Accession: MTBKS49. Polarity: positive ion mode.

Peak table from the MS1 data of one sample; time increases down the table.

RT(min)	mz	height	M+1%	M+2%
13.89	317.207	3.5e1	-	-
13.90	391.282	3.3e1	-	-
13.90	315.190	2.6e1	-	-
13.91	337.269	4.0e1	-	-
13.92	284.905	3.4e1	-	-
13.93	778.533	3.0e1	-	-
13.93	614.474	2.5e1	-	-
13.94	133.972	2.6e1	-	-
13.94	244.877	2.4e1	-	-
13.95	297.079	2.6e1	-	-
13.96	355.279	7.1e1	-	-
13.97	618.409	3.8e1	-	-
13.99	184.982	9.2e1	-	-
13.99	391.278	4.2e1	-	-
13.99	377.319	2.3e1	-	-
13.99	223.981	3.5e1	-	-
13.99	114.073	2.4e1	-	-
13.99	422.374	2.4e1	-	-
14.01	244.880	2.4e1	-	-
14.01	733.560	2.4e1	-	-
14.03	140.989	7.5e1	-	-
14.03	139.985	5.0e1	-	-
14.03	639.273	3.7e1	-	-
14.03	112.515	3.5e1	-	-
14.03	399.311	3.1e1	-	-
14.04	732.557	5.7e1	-	-
14.05	328.261	3.1e1	-	-
14.07	649.402	3.7e1	-	-
14.07	186.977	3.4e1	-	-
14.09	648.400	2.4e1	-	-
14.10	335.151	6.5e1	-	-
14.10	223.985	3.6e1	-	-
14.10	142.988	2.3e1	-	-
14.11	772.473	4.6e1	-	-
14.11	352.314	3.8e1	-	-
14.11	443.332	2.7e1	-	-
14.11	108.906	2.4e1	-	-
14.12	733.563	2.5e1	-	-
14.12	106.905	2.4e1	-	-
14.14	335.147	7.1e1	-	-
